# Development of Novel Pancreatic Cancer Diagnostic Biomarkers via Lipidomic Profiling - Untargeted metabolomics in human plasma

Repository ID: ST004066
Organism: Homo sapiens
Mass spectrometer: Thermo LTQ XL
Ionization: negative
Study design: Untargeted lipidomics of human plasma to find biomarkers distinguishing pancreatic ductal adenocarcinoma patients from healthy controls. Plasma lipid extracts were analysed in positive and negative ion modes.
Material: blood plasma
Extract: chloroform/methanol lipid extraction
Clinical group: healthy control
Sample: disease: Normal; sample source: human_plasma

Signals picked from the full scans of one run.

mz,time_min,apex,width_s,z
296.9,2.50,6.5e4,39,-
265.1,2.66,1.0e5,9,-
233.1,2.73,1.1e5,4,-
230.9,2.79,4.7e4,5,-
242.9,2.84,9.8e4,57,-
240.9,2.84,5.6e4,40,-
113.0,2.92,1.3e6,92,-
213.0,2.92,2.8e5,98,-
91.0,2.92,2.1e5,2,-
175.0,2.92,1.9e5,70,-
155.0,2.92,8.3e4,54,-
163.0,2.92,6.6e4,7,-
181.0,2.93,3.0e5,35,-
249.0,2.93,2.9e5,35,-
238.9,2.93,1.9e5,58,-
169.0,2.93,1.5e5,127,-
306.9,2.93,9.9e4,50,-
311.2,2.93,9.3e4,13,-
391.3,3.15,3.7e6,7,1
427.3,3.15,5.2e5,7,1
429.3,3.15,1.7e5,7,-
459.3,3.16,2.8e5,8,1
449.3,3.16,1.4e5,7,-
242.9,3.21,6.6e4,29,-
241.1,3.21,6.5e4,6,-
325.2,3.22,1.1e5,12,-
250.1,3.27,7.3e5,6,1
293.2,3.27,7.9e4,7,-
170.9,3.27,7.6e4,24,-
306.9,3.35,7.6e4,22,-
323.2,3.37,2.6e5,5,-
313.1,3.38,1.4e5,5,-
277.2,3.38,7.5e4,5,-
315.1,3.38,5.5e4,4,-
316.9,3.43,1.7e5,34,-
339.2,3.43,1.5e5,10,-
384.9,3.43,5.8e4,27,-
297.2,3.43,5.1e4,4,-
321.2,3.46,1.6e5,7,-
240.9,3.47,2.8e4,4,-
485.3,3.54,5.8e4,12,-
512.3,3.57,2.6e5,5,1
586.3,3.58,1.0e5,6,-
562.3,3.60,9.2e4,6,-
473.3,3.69,3.6e5,6,1
606.3,3.69,4.1e4,3,-
538.3,3.70,3.8e5,5,1
378.2,3.70,8.5e4,5,-
157.0,3.75,4.5e4,26,-
249.1,3.78,9.3e4,5,-
612.3,3.81,1.7e5,5,1
349.2,3.83,3.5e5,5,1
524.3,3.84,3.0e5,5,1
588.3,3.84,2.4e5,6,1
500.3,3.86,2.1e5,5,1
295.2,3.88,8.2e4,3,-
155.0,3.88,4.4e4,4,-
564.3,3.89,1.8e6,5,1
554.3,3.89,9.1e4,5,-
476.3,3.90,6.8e5,4,1
632.3,3.90,7.3e4,5,-
346.2,3.94,5.3e4,4,-
379.2,3.97,8.7e4,4,-
608.3,3.97,8.6e4,9,-
614.3,3.97,2.7e4,3,-
316.9,3.99,3.9e4,5,-
249.0,4.00,1.1e5,7,-
157.0,4.00,3.9e4,7,-
590.3,4.03,9.0e4,4,-
566.3,4.04,9.7e4,4,-
271.2,4.05,3.9e4,4,-
103.0,4.08,6.9e4,3,-
480.3,4.08,6.7e4,7,-
129.0,4.08,4.7e4,3,-
540.3,4.10,4.4e6,7,1
452.3,4.10,3.2e5,5,1
155.0,4.10,6.8e4,7,-
532.3,4.10,3.6e4,7,-
91.0,4.10,3.1e4,9,-
115.2,4.10,2.9e4,3,-
530.3,4.11,1.1e5,8,-
339.2,4.14,1.5e5,5,1
219.0,4.14,4.3e4,11,-
173.0,4.15,2.8e4,9,-
566.3,4.17,1.3e6,5,1
297.2,4.17,1.1e5,4,-
634.3,4.18,6.6e4,5,-
556.3,4.18,6.3e4,4,-
478.3,4.19,1.5e5,5,1
301.2,4.21,1.7e5,4,-
313.2,4.22,1.4e5,4,-
271.2,4.23,7.6e5,4,1
339.2,4.23,1.6e5,4,-
277.2,4.25,1.1e5,5,-
436.3,4.28,1.5e5,4,-
524.3,4.28,1.3e5,4,-
465.3,4.28,1.2e5,8,1
238.9,4.28,3.6e4,8,-
554.3,4.31,1.3e5,6,1
157.0,4.31,4.7e4,4,-
297.2,4.33,4.6e4,4,-
103.0,4.34,6.9e4,15,-
306.9,4.34,2.4e4,4,-
249.0,4.36,2.7e5,11,-
316.9,4.36,1.4e5,11,-
384.9,4.36,4.6e4,8,-
113.0,4.37,9.9e5,20,-
181.0,4.37,2.2e5,18,-
526.3,4.37,1.1e5,5,-
479.4,4.38,1.4e5,6,-
327.2,4.40,1.7e6,4,1
395.2,4.40,2.2e5,5,1
363.2,4.40,8.8e4,3,-
745.6,4.41,1.1e5,9,1
283.2,4.41,1.0e5,4,-
509.3,4.41,7.4e4,4,-
735.6,4.41,6.0e4,7,-
480.3,4.42,6.2e4,5,-
465.3,4.48,2.6e6,5,1
303.2,4.48,2.5e5,5,-
349.3,4.48,1.6e5,2,-
533.3,4.48,1.2e5,2,-
659.5,4.48,8.7e4,7,-
493.4,4.49,1.4e5,3,-
359.3,4.50,1.2e5,2,-
669.6,4.50,1.1e5,8,-
396.2,4.51,1.2e5,4,-
445.3,4.51,1.2e5,4,-
389.2,4.52,2.0e5,4,-
299.3,4.52,1.8e5,3,-
279.2,4.53,6.0e5,4,1
363.2,4.53,3.7e5,3,-
568.4,4.54,1.0e6,7,1
480.3,4.54,6.5e5,4,1
453.2,4.54,1.2e5,2,-
329.2,4.55,2.2e5,3,-
558.3,4.57,5.6e4,5,-
479.3,4.64,9.1e4,7,-
157.0,4.64,4.2e4,7,-
507.4,4.64,3.7e4,5,-
103.0,4.70,6.2e4,6,-
238.9,4.70,3.7e4,5,-
367.2,4.71,4.0e4,3,-
299.3,4.73,2.2e5,5,-
464.3,4.74,1.9e5,4,-
327.3,4.74,1.1e5,7,-
580.3,4.74,9.2e4,3,-
316.9,4.75,3.0e5,13,-
297.2,4.75,7.8e4,4,-
521.4,4.75,5.8e4,6,-
493.3,4.76,2.8e5,6,1
441.4,4.76,2.0e5,4,-
384.9,4.76,1.1e5,13,-
365.2,4.76,1.0e5,5,-
255.2,4.77,1.5e5,4,-
507.3,4.77,1.0e5,7,-
339.2,4.77,7.4e4,2,-
447.3,4.77,5.1e4,6,-
249.0,4.78,5.5e5,13,-
181.0,4.78,4.2e5,13,-
393.3,4.80,6.6e4,2,-
331.3,4.83,5.9e4,3,-
281.2,4.84,5.0e5,5,1
421.4,4.84,9.0e4,4,-
409.4,4.84,7.7e4,4,-
349.2,4.84,4.1e4,4,-
391.2,4.85,9.1e4,6,-
297.2,4.86,9.9e4,4,-
425.4,4.86,6.4e4,3,-
113.0,4.88,1.5e6,13,-
397.4,4.88,1.7e5,4,-
344.3,4.88,1.2e5,5,-
334.3,4.89,1.4e5,4,-
393.3,4.90,7.6e4,4,-
103.0,4.91,5.8e4,17,-
404.3,4.92,5.2e4,4,-
157.0,4.93,4.9e4,3,-
238.9,4.93,4.6e4,6,-
377.3,4.99,1.8e5,5,1
387.3,4.99,1.0e5,5,-
299.2,5.00,8.4e4,4,-
346.2,5.01,1.4e6,5,1
564.3,5.02,9.4e5,5,1
610.3,5.02,4.7e4,3,-
857.5,5.03,1.1e5,7,1
833.5,5.07,1.7e5,6,1
145.8,5.07,3.5e4,5,-
883.5,5.08,3.7e4,7,-
411.4,5.10,5.5e4,4,-
859.5,5.14,3.4e4,10,-
384.9,5.16,3.6e4,11,-
157.0,5.19,5.8e4,10,-
219.0,5.19,2.1e4,4,-
430.4,5.20,5.8e4,4,-
491.3,5.24,8.4e4,4,1
411.4,5.30,4.5e4,3,-
283.3,5.31,1.9e5,3,-
435.3,5.31,7.0e4,3,-
293.2,5.31,5.6e4,5,-
835.5,5.31,1.3e5,6,1
367.2,5.32,3.0e5,3,-
393.2,5.32,1.4e5,4,-
591.4,5.32,6.3e4,3,-
370.3,5.33,2.1e5,4,-
909.5,5.34,6.6e4,8,-
139.0,5.35,7.8e4,14,-
465.3,5.36,1.4e5,7,-
311.2,5.37,5.3e4,3,-
325.2,5.37,4.6e4,4,-
885.5,5.38,8.4e5,7,1
77.1,5.38,5.3e4,5,-
115.2,5.39,1.0e5,7,-
145.7,5.39,8.7e4,10,-
115.2,5.39,6.7e4,7,-
115.1,5.39,6.4e4,13,-
77.1,5.39,6.0e4,7,-
93.3,5.39,5.5e4,6,-
106.0,5.39,4.6e4,5,-
187.0,5.41,4.5e4,17,-
861.5,5.43,2.8e5,9,1
293.2,5.46,7.2e4,6,-
283.0,5.47,5.9e4,3,-
219.0,5.47,4.1e4,8,-
193.0,5.47,3.8e4,6,-
173.0,5.47,3.1e4,5,-
327.3,5.52,1.4e5,4,-
717.5,5.55,2.7e4,4,-
119.0,5.59,1.7e4,6,-
888.6,5.61,3.5e4,10,-
293.2,5.75,1.9e4,9,-
219.0,5.76,1.9e4,7,-
561.4,5.80,1.8e4,3,-
381.3,5.81,1.7e4,3,-
157.0,5.85,4.0e4,21,-
113.0,5.86,7.2e5,27,1
249.0,5.86,2.8e5,22,-
181.0,5.86,1.9e5,26,-
316.9,5.86,1.5e5,22,-
863.6,5.86,3.8e4,13,1
238.9,5.86,3.4e4,21,-
130.0,5.86,2.5e4,17,-
446.4,5.86,2.3e4,7,-
452.9,5.87,1.6e4,8,-
306.9,5.89,2.4e4,18,-
593.4,5.89,1.8e4,3,-
170.9,5.91,1.5e4,7,-
103.0,5.92,4.4e4,23,-
384.9,5.93,5.0e4,21,-
729.6,5.93,4.7e4,6,1
709.6,5.97,1.7e4,5,-
787.5,6.00,2.4e4,7,1
719.5,6.03,2.0e5,7,1
219.0,6.04,1.9e4,41,-
653.6,6.08,3.7e4,6,1
813.5,6.12,1.9e4,10,-
745.5,6.14,1.9e5,8,1
554.5,6.21,2.6e4,6,-
249.0,6.27,1.1e5,14,-
316.9,6.27,4.1e4,9,-
384.9,6.27,1.1e4,5,-
103.0,6.29,1.5e4,14,-
114.0,6.29,1.0e4,12,-
760.6,6.32,1.3e4,3,-
580.5,6.34,2.2e4,6,-
733.5,6.36,8.2e4,8,1
774.5,6.37,3.3e4,8,1
139.0,6.44,7.6e3,8,-
800.5,6.46,4.6e4,6,1
744.6,6.46,1.5e4,4,-
824.5,6.53,8.5e4,8,1
850.6,6.54,8.9e3,7,-
129.0,6.56,2.7e4,12,-
250.1,6.56,1.6e4,40,-
155.0,6.57,8.2e4,22,-
111.0,6.57,3.6e4,22,-
173.0,6.57,1.4e4,38,-
800.5,6.62,4.6e4,6,1
826.6,6.62,3.2e4,6,1
139.0,6.65,6.7e3,15,-
747.6,6.73,2.0e5,9,1
850.6,6.82,5.6e4,9,1
103.0,6.86,5.9e4,26,-
762.5,6.87,1.2e4,6,-
513.3,6.89,1.8e4,6,-
539.3,6.89,1.6e4,5,-
773.6,6.89,1.5e4,7,-
776.5,6.90,1.6e4,6,-
826.6,6.97,7.8e4,8,1
582.5,6.97,3.0e4,8,1
145.7,7.00,6.1e3,20,-
77.1,7.00,4.8e3,12,-
115.1,7.02,7.3e3,26,-
129.0,7.08,4.4e4,39,-
115.1,7.08,4.3e3,4,-
802.6,7.15,9.1e4,15,1
746.5,7.23,1.4e4,8,1
828.6,7.26,4.4e4,20,1
139.0,7.31,7.8e3,12,-
810.6,7.32,1.1e4,4,-
852.6,7.34,1.7e4,5,1
772.5,7.40,3.6e4,5,-
722.5,7.41,4.1e5,5,1
115.1,7.43,2.5e4,4,-
470.3,7.43,2.1e4,5,-
113.0,7.51,2.3e6,8,1
748.5,7.51,5.2e5,8,1
181.0,7.51,6.5e4,7,-
496.3,7.51,3.3e4,11,-
141.0,7.52,1.3e5,12,-
139.0,7.52,2.3e4,2,-
698.5,7.53,1.7e5,4,1
157.0,7.53,2.9e4,4,-
495.3,7.54,1.1e5,12,-
469.3,7.54,7.1e4,12,-
724.5,7.54,4.1e4,4,-
581.5,7.54,3.7e4,5,-
129.0,7.55,4.2e4,8,-
786.6,7.57,2.5e4,3,-
173.0,7.57,2.0e4,5,-
812.6,7.59,2.4e4,6,-
816.6,7.61,1.6e4,5,-
838.6,7.64,1.1e4,5,-
775.6,7.65,7.0e4,8,1
778.6,7.70,1.8e4,6,1
878.6,7.71,1.9e4,8,1
804.6,7.84,1.0e5,12,1
113.0,7.94,9.4e4,14,-
610.5,7.94,7.2e3,5,-
854.6,7.95,5.2e4,9,1
766.5,7.99,7.9e3,6,-
219.0,8.00,5.9e3,4,-
103.0,8.10,4.4e4,12,-
742.5,8.20,5.2e3,5,-
830.6,8.21,9.4e4,19,1
774.5,8.28,1.4e4,8,-
159.0,8.34,3.6e4,35,-
788.6,8.35,1.2e4,6,-
157.0,8.35,1.2e4,9,-
249.0,8.37,4.6e4,8,-
316.9,8.37,1.3e4,5,-
818.6,8.40,1.0e4,4,-
750.5,8.44,5.1e4,10,1
856.6,8.53,5.6e4,14,1
219.0,8.61,2.2e4,48,-
790.6,8.62,1.4e4,10,-
139.0,8.62,9.6e3,44,-
113.0,8.64,4.4e5,28,-
103.0,8.64,1.1e4,11,-
726.5,8.69,3.6e4,9,1
316.9,8.71,3.8e4,12,-
384.9,8.71,1.1e4,5,-
175.0,8.71,1.0e4,8,-
249.0,8.72,9.5e4,12,-
181.0,8.72,8.8e4,15,-
157.0,8.72,1.5e4,18,-
840.6,8.77,1.1e4,5,-
803.6,8.84,7.4e4,11,1
111.0,8.90,5.9e4,30,-
173.0,8.90,1.8e4,49,-
119.0,8.90,1.3e4,87,-
250.1,8.90,9.6e3,24,-
829.6,8.92,3.6e4,23,1
806.6,8.96,1.0e4,5,-
832.6,9.02,5.2e4,15,1
103.0,9.08,1.2e4,8,-
233.0,9.13,6.8e3,6,-
855.7,9.20,5.3e4,16,1
638.6,9.23,2.1e4,8,-
163.0,9.37,2.3e4,245,-
157.0,9.37,2.3e4,60,-
119.0,9.37,1.2e4,16,-
130.0,9.37,1.2e4,8,-
858.6,9.46,1.7e4,13,-
664.6,9.51,1.5e4,8,-
690.6,9.58,2.3e4,11,-
817.6,9.61,3.0e4,12,1
119.0,9.67,1.2e4,16,-
139.0,9.67,1.0e4,8,-
828.7,9.74,1.2e4,5,-
452.9,9.77,1.1e4,3,-
139.0,9.80,9.5e3,5,-
843.7,9.90,3.6e4,17,1
249.0,10.05,2.5e5,37,-
181.0,10.05,1.8e5,60,-
316.9,10.05,1.2e5,20,-
452.9,10.11,1.7e4,16,-
250.0,10.11,1.2e4,16,-
170.9,10.11,1.2e4,12,-
113.0,10.12,7.6e5,63,1
384.9,10.12,4.8e4,19,-
103.0,10.12,3.4e4,24,-
130.0,10.12,1.7e4,18,-
306.9,10.12,1.7e4,16,-
238.9,10.16,2.3e4,20,-
175.0,10.16,2.1e4,37,-
119.0,10.28,1.1e4,22,-
831.7,10.34,5.3e4,20,-
678.6,10.34,9.1e3,5,-
103.0,10.37,1.1e4,9,-
250.1,10.37,7.6e3,7,-
